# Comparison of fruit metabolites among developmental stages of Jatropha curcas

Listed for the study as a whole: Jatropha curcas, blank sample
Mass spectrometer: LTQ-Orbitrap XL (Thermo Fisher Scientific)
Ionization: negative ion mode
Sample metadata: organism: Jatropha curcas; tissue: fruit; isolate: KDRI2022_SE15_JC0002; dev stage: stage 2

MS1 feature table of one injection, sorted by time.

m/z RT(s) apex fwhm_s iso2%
1047.128 1480 1.0e5 37 -
191.035 1482 4.0e5 11 -
279.090 1482 2.9e5 9 -
219.029 1482 2.6e5 11 -
527.045 1482 1.8e5 9 -
371.134 1482 1.7e5 11 -
612.127 1482 1.5e5 11 -
655.280 1482 1.0e5 9 -
581.186 1484 1.1e5 9 -
241.108 1484 1.1e5 11 -
433.113 1485 8.0e5 9 -
453.055 1485 7.8e5 9 -
279.123 1485 4.6e5 11 -
325.129 1485 4.1e5 11 -
133.014 1485 3.3e5 214 -
215.032 1485 3.0e5 347 -
481.219 1485 2.7e5 19 -
479.118 1485 2.5e5 7 -
181.087 1485 1.6e5 12 -
112.985 1485 1.5e5 162 -
631.092 1485 1.5e5 26 -
907.118 1485 1.2e5 9 -
397.077 1487 1.1e6 11 -
339.217 1487 9.8e5 11 -
433.053 1487 1.8e5 9 -
565.035 1487 1.2e5 18 -
523.238 1489 2.9e5 11 -
796.331 1489 1.1e5 11 -
451.040 1491 2.8e5 11 -
431.097 1491 2.4e5 9 -
347.170 1491 2.1e5 11 -
555.149 1491 1.7e5 11 -
673.212 1498 1.4e5 12 -
561.217 1498 1.4e5 9 -
649.248 1501 2.2e5 11 -
244.985 1503 8.1e5 42 -
437.053 1503 6.6e5 9 -
529.167 1503 1.3e5 76 -
585.123 1507 2.0e5 12 -
473.107 1507 1.8e5 11 -
493.227 1512 4.4e5 12 -
249.032 1514 1.1e5 11 -
707.134 1514 1.1e5 14 -
180.989 1515 3.8e5 49 -
660.396 1515 2.9e5 427 -
580.094 1517 2.1e5 34 -
463.253 1521 1.0e6 11 -
589.100 1521 1.6e5 28 -
525.196 1521 1.5e5 9 -
766.356 1521 1.1e5 9 -
491.212 1522 3.8e5 9 -
1161.196 1524 2.2e5 39 -
561.290 1524 2.1e5 9 -
580.596 1524 1.5e5 25 -
431.097 1524 1.1e5 11 -
523.253 1528 1.2e5 9 -
1147.690 1530 2.1e5 396 -
824.325 1530 1.6e5 9 -
511.194 1530 1.2e5 7 -
617.076 1530 1.0e5 9 -
515.248 1531 9.9e5 11 -
397.162 1531 2.3e5 14 -
1179.207 1531 1.0e5 32 -
149.045 1535 1.7e5 343 -
225.064 1535 1.5e5 12 -
187.097 1537 3.4e5 11 -
645.071 1540 6.4e5 9 -
167.035 1542 1.2e5 12 -
489.269 1544 1.7e5 12 -
345.170 1545 9.3e5 9 -
491.212 1549 4.5e5 12 -
431.097 1549 2.0e5 11 -
487.050 1549 1.4e5 19 -
601.118 1551 4.9e5 11 -
796.331 1551 4.1e5 19 15
483.199 1551 3.7e5 18 47
667.191 1551 3.4e5 16 56
239.128 1551 1.6e5 12 -
505.191 1551 1.4e5 11 -
510.218 1551 1.1e5 16 -
854.206 1552 3.6e5 9 -
447.222 1552 1.5e5 11 -
727.063 1552 1.4e5 9 -
343.045 1554 4.3e5 9 -
725.066 1554 2.4e5 9 -
541.074 1554 2.2e5 9 -
164.950 1554 1.9e5 34 -
483.235 1556 3.2e5 16 -
786.144 1558 1.7e5 9 -
469.228 1560 1.2e5 7 -
499.180 1561 1.3e5 11 -
555.222 1565 1.5e5 7 -
601.227 1565 1.1e5 25 -
341.196 1567 2.7e5 11 -
463.253 1567 2.2e5 9 -
667.191 1568 2.6e5 14 -
629.077 1568 1.1e5 12 -
483.199 1570 3.3e5 14 31
491.212 1570 2.4e5 9 -
708.142 1570 1.2e5 14 -
